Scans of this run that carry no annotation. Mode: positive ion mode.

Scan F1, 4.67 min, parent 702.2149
{"ms2": [[207.0325, 4], [223.0637, 15], [267.0000, 12], [281.0515, 20], [297.0824, 11], [315.0931, 4], [341.0182, 28], [355.0710, 61], [371.1020, 66], [429.0898, 47], [445.1209, 48], [519.1457, 4], [643.2902, 4], [644.2933, 10], [651.1525, 3], [667.1745, 17], [685.1861, 3], [702.2153, 100]]}

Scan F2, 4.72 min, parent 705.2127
{"ms2": [[223.0652, 6], [283.0506, 5], [341.0190, 6], [342.0186, 8], [343.0162, 11], [344.0181, 7], [355.0720, 11], [356.0721, 19], [357.0705, 20], [358.0699, 19], [371.1034, 12], [372.1034, 19], [373.1004, 22], [374.1015, 21], [430.0920, 13], [431.0885, 13], [432.0892, 17], [446.1219, 12], [447.1201, 14], [448.1204, 20], [670.1771, 17], [705.2159, 100]]}

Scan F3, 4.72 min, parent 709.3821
{"ms2": [[88.1132, 100], [89.1162, 20], [621.3160, 8], [707.1589, 4]]}

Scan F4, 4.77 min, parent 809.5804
{"ms2": [[184.0730, 7], [185.0760, 2], [189.1344, 1], [336.2585, 1], [337.2751, 2], [338.2757, 1], [455.1875, 5], [473.2114, 1], [597.4839, 2], [598.4981, 1], [616.4788, 1], [616.5061, 4], [621.3099, 1], [622.3179, 1], [624.5027, 2], [643.2937, 2], [650.5173, 1], [668.5324, 4], [749.4701, 17], [791.5607, 1], [792.5125, 2], [809.5780, 100]]}

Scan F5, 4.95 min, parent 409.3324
{"ms2": [[57.0732, 5], [71.0867, 7], [149.0221, 74], [149.0564, 5], [150.0264, 42], [151.0759, 14], [165.0895, 12], [167.0342, 11], [177.0906, 8], [195.1020, 5], [205.1229, 6], [233.1533, 5], [247.1668, 5], [251.1651, 8], [261.1516, 5], [279.1584, 7], [280.1598, 9], [293.2136, 7], [335.2551, 6], [373.3250, 5], [392.2881, 100], [409.3317, 91]]}

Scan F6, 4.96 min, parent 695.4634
{"ms2": [[59.0636, 2], [71.0629, 5], [74.0975, 3], [301.1519, 1], [417.3701, 2], [510.1695, 2], [580.5373, 32], [580.5825, 1], [635.1666, 5], [678.3796, 2], [695.4738, 100]]}

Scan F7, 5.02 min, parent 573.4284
{"ms2": [[109.0986, 11], [127.1096, 7], [145.1004, 5], [149.0726, 9], [223.1485, 5], [239.1770, 5], [299.1978, 60], [317.2094, 17], [362.2797, 9], [366.3401, 31], [409.1603, 3], [415.2654, 4], [425.3522, 4], [443.3674, 100], [468.3765, 3], [555.4247, 57], [556.4095, 4], [556.4778, 5], [571.6507, 7]]}

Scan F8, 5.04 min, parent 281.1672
{"ms2": [[121.0286, 5], [122.0309, 5], [123.0319, 4], [149.0215, 60], [150.0262, 92], [151.0278, 100], [205.0838, 4], [206.0891, 9], [207.0906, 18], [281.1671, 29]]}

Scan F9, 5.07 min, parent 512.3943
{"ms2": [[89.0571, 12], [125.0573, 16], [133.0818, 14], [141.0562, 13], [327.2114, 49], [373.3464, 24], [375.3306, 23], [379.3563, 21], [381.3246, 18], [391.3407, 12], [391.3629, 14], [407.3528, 75], [417.3321, 73], [419.3441, 16], [421.3608, 21], [421.3842, 13], [435.3448, 100], [449.3822, 26], [495.2415, 34], [495.3653, 57], [495.3963, 14], [495.4171, 14]]}

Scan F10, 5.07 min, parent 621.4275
{"ms2": [[205.0440, 1], [215.1416, 1], [223.0498, 4], [243.1716, 1], [271.2051, 3], [279.1152, 3], [297.1248, 1], [321.0255, 1], [335.1799, 3], [397.0441, 1], [433.1536, 1], [453.1194, 7], [491.3630, 1], [509.1845, 21], [556.2646, 3], [561.3461, 4], [565.2490, 13], [586.4699, 1], [604.3360, 1], [604.4505, 1], [621.4257, 100]]}

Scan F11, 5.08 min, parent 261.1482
{"ms2": [[59.0622, 3], [98.9747, 100], [99.0086, 11], [99.9781, 28], [140.0010, 45], [140.9570, 10], [140.9991, 23], [141.0416, 7], [158.9847, 7], [158.9985, 18], [159.0296, 11], [159.9969, 21], [160.0431, 14], [183.1367, 15], [200.0211, 8], [201.0224, 8], [201.0484, 32]]}

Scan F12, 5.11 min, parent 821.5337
{"ms2": [[184.0743, 2], [339.2894, 59], [385.2737, 33], [638.4796, 5], [649.5269, 4], [762.4795, 8], [803.5286, 3], [821.5422, 100]]}

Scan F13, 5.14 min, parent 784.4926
{"ms2": [[184.0727, 37], [243.2118, 12], [261.2213, 20], [311.2534, 5], [313.2746, 59], [331.2831, 3], [335.2602, 30], [339.3018, 3], [460.9551, 4], [511.2967, 10], [573.4934, 39], [591.5048, 39], [599.5037, 13], [611.0485, 4], [625.5137, 7], [643.4728, 100], [643.5447, 4], [726.5007, 6], [749.5272, 5], [766.5469, 14], [766.5867, 4], [784.4899, 75]]}

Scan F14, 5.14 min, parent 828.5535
{"ms2": [[146.9847, 1], [184.0709, 4], [403.2872, 1], [625.4915, 2], [625.5638, 1], [643.5208, 3], [645.4941, 11], [667.3509, 1], [669.4881, 3], [687.4986, 3], [769.4673, 8], [769.5062, 5], [770.5835, 1], [785.4765, 1], [793.5945, 1], [793.6860, 1], [809.5845, 1], [810.5291, 4], [810.5928, 11], [810.6391, 1], [811.5293, 4], [828.5618, 100]]}

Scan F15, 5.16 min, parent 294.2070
{"ms2": [[123.0252, 5], [123.0457, 10], [145.0635, 6], [149.0194, 8], [161.0983, 100], [165.0466, 9], [165.0533, 9], [175.1178, 8], [179.0994, 6], [203.1058, 41], [203.1163, 11], [211.0950, 9], [221.1171, 92], [235.1675, 14], [238.1341, 7], [252.1306, 5], [252.1680, 11], [259.1123, 12], [277.1222, 5], [277.1806, 68], [277.2053, 5], [277.2468, 5]]}

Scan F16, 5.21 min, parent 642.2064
{"ms2": [[207.0383, 5], [223.0644, 8], [237.0765, 17], [237.0915, 6], [266.9980, 19], [281.0512, 20], [297.0887, 8], [313.2715, 6], [341.0206, 13], [355.0710, 84], [371.0921, 24], [371.1071, 20], [429.0809, 17], [445.1133, 14], [467.3590, 13], [507.4093, 10], [577.1283, 8], [593.1622, 25], [607.1700, 9], [625.4337, 6], [625.5032, 10], [642.2133, 100]]}

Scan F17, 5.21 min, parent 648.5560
{"ms2": [[337.2519, 13], [355.2637, 71], [373.2744, 81], [390.0364, 3], [391.2828, 100], [507.4421, 4], [572.4485, 4], [613.4773, 7], [613.4946, 4], [631.4388, 3], [631.5203, 14], [631.5495, 5], [646.5034, 5], [648.5571, 69]]}

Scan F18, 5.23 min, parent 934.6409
{"ms2": [[415.1724, 4], [471.2376, 5], [527.2990, 9], [563.2170, 1], [563.2389, 1], [581.2372, 4], [583.3705, 3], [619.2839, 3], [628.5500, 1], [637.2997, 7], [639.4309, 2], [675.3513, 4], [693.3643, 11], [731.4115, 6], [749.4268, 22], [787.4739, 2], [805.4897, 7], [861.5490, 2], [876.5551, 2], [876.5961, 2], [917.6345, 1], [934.6396, 100]]}

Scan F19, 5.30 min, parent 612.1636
{"ms2": [[207.0339, 13], [223.0649, 24], [266.9955, 6], [281.0528, 84], [297.0860, 52], [299.0634, 7], [355.0724, 77], [371.1074, 10], [373.0785, 5], [373.1017, 3], [487.0605, 3], [577.5356, 3], [595.1403, 18], [612.1669, 100]]}

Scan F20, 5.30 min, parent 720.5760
{"ms2": [[184.0728, 15], [185.0804, 3], [253.1951, 3], [287.2040, 3], [307.2471, 10], [317.2248, 5], [325.2565, 10], [335.2419, 19], [353.2445, 24], [371.2579, 15], [391.2936, 3], [427.2814, 12], [445.3000, 27], [463.3034, 51], [540.5047, 4], [558.5132, 14], [593.5084, 3], [616.1720, 14], [621.3564, 8], [703.5504, 85], [720.5749, 100]]}

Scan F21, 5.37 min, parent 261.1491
{"ms2": [[98.9752, 100], [99.9784, 20], [139.9987, 5], [140.0033, 11], [159.0012, 14], [159.0065, 8], [159.0341, 6], [159.9985, 21], [160.0378, 6], [200.0600, 3], [201.0134, 3], [201.0648, 9], [243.1227, 7], [244.1140, 7], [244.1670, 7], [261.1498, 14]]}

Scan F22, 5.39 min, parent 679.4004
{"ms2": [[59.0615, 100], [184.0716, 47], [619.2009, 34], [621.3398, 46], [621.3755, 9], [643.4185, 11]]}

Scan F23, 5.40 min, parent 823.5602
{"ms2": [[86.0609, 2], [184.0730, 5], [339.2899, 5], [387.2855, 2], [623.5028, 45], [624.5028, 2], [626.5236, 2], [638.5251, 3], [736.4241, 2], [764.4884, 2], [806.5377, 18], [823.5612, 100]]}

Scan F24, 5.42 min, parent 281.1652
{"ms2": [[121.0273, 4], [122.0303, 4], [149.0230, 56], [150.0270, 81], [151.0282, 100], [206.0912, 8], [207.0914, 19], [281.1654, 19]]}

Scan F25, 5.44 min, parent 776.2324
{"ms2": [[147.0653, 3], [207.0311, 5], [221.0840, 3], [223.0630, 15], [266.9993, 15], [281.0515, 39], [297.0829, 15], [341.0187, 32], [355.0702, 74], [371.1014, 90], [389.1113, 7], [415.0364, 7], [429.0892, 49], [445.1202, 53], [503.1074, 36], [519.1403, 14], [593.4556, 4], [717.4426, 4], [741.1962, 39], [776.2323, 100]]}

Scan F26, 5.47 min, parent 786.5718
{"ms2": [[313.2738, 14], [337.2744, 13], [575.5036, 26], [593.5165, 4], [601.5128, 8], [645.4883, 100]]}

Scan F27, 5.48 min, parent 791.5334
{"ms2": [[184.0720, 6], [185.0730, 1], [601.5233, 1], [602.5217, 10], [615.4941, 11], [623.4816, 1], [623.4980, 1], [650.5031, 1], [650.5363, 2], [704.5301, 2], [754.5504, 1], [774.4685, 1], [774.5222, 3], [778.5399, 1], [780.5289, 1], [780.5646, 2], [781.5725, 1], [788.9994, 1], [791.5327, 100]]}

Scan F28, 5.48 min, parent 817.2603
{"ms2": [[59.0632, 12], [184.0728, 3], [219.1744, 1], [339.2878, 1], [758.4186, 1], [759.5707, 1], [800.5428, 1], [814.6465, 1], [817.2562, 100]]}

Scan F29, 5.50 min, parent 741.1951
{"ms2": [[147.0664, 5], [207.0388, 9], [221.0826, 16], [281.0512, 100], [295.1122, 3], [341.0155, 52], [355.0733, 35], [415.0401, 18], [429.0926, 48], [503.1072, 85], [558.4620, 4], [572.4690, 6], [599.4838, 4], [600.4878, 10], [600.5175, 9], [617.4585, 4], [626.5164, 8], [669.4415, 5], [682.4710, 19], [682.5012, 11], [725.1642, 9]]}

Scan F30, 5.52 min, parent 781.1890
{"ms2": [[184.0732, 100], [185.0761, 22], [640.5005, 4], [779.0624, 6], [781.2000, 60]]}

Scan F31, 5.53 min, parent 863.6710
{"ms2": [[184.0732, 15], [689.5588, 24], [804.5543, 7], [805.5576, 100]]}

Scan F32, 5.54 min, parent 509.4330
{"ms2": [[59.0624, 27], [88.1122, 1], [119.0296, 2], [165.0920, 4], [177.0932, 2], [205.1237, 2], [219.1425, 1], [229.1559, 1], [251.1566, 2], [279.1953, 3], [293.2075, 1], [307.2216, 2], [321.2435, 2], [373.3003, 5], [391.3185, 2], [409.3423, 8], [451.3559, 1], [451.3784, 20], [509.4375, 100]]}

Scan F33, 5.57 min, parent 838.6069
{"ms2": [[184.0727, 11], [780.5548, 100], [838.6066, 32]]}

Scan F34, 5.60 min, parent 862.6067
{"ms2": [[184.0735, 10], [804.5538, 100], [862.6086, 18]]}

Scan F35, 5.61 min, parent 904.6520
{"ms2": [[184.0725, 10], [627.5347, 85], [730.5380, 81], [804.5549, 15], [887.5703, 14], [904.6469, 100]]}

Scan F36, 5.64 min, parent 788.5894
{"ms2": [[184.0733, 15], [647.4977, 10], [730.5385, 100], [788.5919, 33]]}

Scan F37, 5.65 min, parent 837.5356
{"ms2": [[184.0724, 26], [313.2745, 24], [314.2722, 13], [577.5012, 4], [577.5269, 10], [624.5076, 8], [625.5106, 5], [637.5251, 20], [643.5408, 4], [644.5217, 10], [651.5317, 12], [652.5318, 84], [695.5112, 5], [696.5040, 100], [752.5298, 6], [754.5297, 26], [778.5383, 9], [779.5436, 72], [780.5357, 10], [780.5690, 14], [804.5565, 41], [820.5500, 19]]}

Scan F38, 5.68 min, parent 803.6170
{"ms2": [[184.0735, 22], [219.1750, 100], [220.1783, 79], [221.1810, 20], [598.4918, 3], [619.4698, 6], [620.4722, 37], [730.4711, 5], [743.4619, 4], [744.4653, 40], [780.5567, 5], [786.5314, 34], [800.9879, 3]]}

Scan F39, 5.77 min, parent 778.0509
{"ms2": [[146.9812, 8], [184.0737, 30], [573.4873, 18], [589.5193, 8], [595.4717, 83], [719.4645, 100], [756.5571, 9], [757.5588, 9], [758.5660, 6], [776.0530, 5]]}

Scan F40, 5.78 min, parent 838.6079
{"ms2": [[184.0734, 12], [651.5356, 5], [652.5385, 7], [653.5428, 44], [780.5546, 100], [830.5707, 13]]}

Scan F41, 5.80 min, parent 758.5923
{"ms2": [[125.0000, 4], [184.0732, 100], [185.0766, 42], [186.0777, 18], [756.1403, 7]]}

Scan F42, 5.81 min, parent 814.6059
{"ms2": [[184.0735, 13], [673.5076, 18], [756.5546, 100], [780.5532, 4], [781.5549, 4]]}

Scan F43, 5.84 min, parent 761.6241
{"ms2": [[184.0731, 26], [620.4721, 7], [621.4867, 24], [703.5732, 100]]}

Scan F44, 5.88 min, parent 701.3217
{"ms2": [[184.0677, 92], [184.0747, 26], [184.0804, 100], [389.2635, 7], [666.5123, 96], [683.5409, 18]]}

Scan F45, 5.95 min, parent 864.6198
{"ms2": [[184.0735, 11], [806.5706, 100], [864.6230, 18]]}

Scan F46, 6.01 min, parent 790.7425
{"ms2": [[184.0732, 6], [369.3505, 18], [404.3888, 7], [605.5388, 3], [647.5008, 8], [648.5040, 14], [649.5100, 100], [732.5535, 4]]}

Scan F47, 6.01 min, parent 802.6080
{"ms2": [[184.0733, 20], [619.4722, 9], [647.5008, 3], [743.4627, 8], [744.5541, 100]]}

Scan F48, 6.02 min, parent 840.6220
{"ms2": [[184.0731, 12], [782.5691, 100], [840.6181, 22]]}

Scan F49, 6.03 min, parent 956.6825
{"ms2": [[184.0733, 10], [782.5664, 100], [956.6805, 84]]}

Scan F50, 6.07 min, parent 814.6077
{"ms2": [[184.0726, 11], [628.5388, 6], [629.5388, 22], [673.5162, 32], [806.5672, 100]]}

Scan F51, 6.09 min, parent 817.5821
{"ms2": [[184.0740, 18], [550.3244, 3], [628.5389, 7], [645.4850, 14], [676.5259, 3], [769.4788, 16], [806.5701, 100], [807.5734, 23], [808.5785, 8], [809.5766, 8], [810.5891, 5], [817.5733, 35]]}

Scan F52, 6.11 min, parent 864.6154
{"ms2": [[184.0739, 10], [806.5712, 100], [864.6210, 19]]}

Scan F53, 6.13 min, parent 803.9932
{"ms2": [[184.0744, 100], [603.5168, 4], [603.5418, 10], [603.5582, 4], [621.4998, 7], [745.4890, 6], [782.5603, 42], [783.5733, 47], [783.6201, 3], [784.5588, 8], [784.5876, 14]]}

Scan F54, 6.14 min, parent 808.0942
{"ms2": [[86.0978, 4], [125.0004, 8], [184.0730, 100], [185.0758, 37], [186.0778, 13], [805.9965, 6]]}

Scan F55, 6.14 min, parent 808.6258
{"ms2": [[86.0982, 3], [125.0002, 8], [184.0729, 100], [185.0756, 53], [186.0777, 30], [805.9963, 16]]}

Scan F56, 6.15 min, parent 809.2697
{"ms2": [[124.9997, 4], [184.0732, 100], [185.0760, 42], [186.0774, 26], [806.9899, 7]]}

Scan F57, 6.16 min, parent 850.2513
{"ms2": [[207.0309, 2], [221.0844, 1], [223.0633, 3], [266.9984, 5], [281.0509, 9], [297.0828, 4], [341.0184, 11], [355.0703, 40], [371.1004, 31], [415.0361, 2], [429.0860, 17], [445.1193, 19], [503.1107, 5], [519.1411, 4], [577.1292, 3], [665.5460, 2], [815.2150, 16], [850.2494, 100]]}

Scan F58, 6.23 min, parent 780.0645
{"ms2": [[184.0719, 49], [185.0761, 5], [597.4843, 11], [721.4769, 16], [758.5687, 55], [759.5696, 100], [760.5752, 49]]}

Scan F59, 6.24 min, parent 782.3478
{"ms2": [[86.0975, 5], [124.9998, 10], [184.0724, 100], [184.8564, 7], [184.9615, 6], [185.0648, 5], [185.1674, 5], [496.3396, 9], [526.3287, 4], [780.0764, 24]]}

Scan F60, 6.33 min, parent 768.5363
{"ms2": [[313.2737, 4], [579.5328, 97], [599.5015, 42], [625.5111, 12], [626.5121, 8], [627.5156, 40], [751.5480, 8], [768.5467, 100]]}

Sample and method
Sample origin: Mus musculus
Run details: medium: high fat diet for 10 weeks; method: QTOF positive mode; material: liver; genotype: knockout
Data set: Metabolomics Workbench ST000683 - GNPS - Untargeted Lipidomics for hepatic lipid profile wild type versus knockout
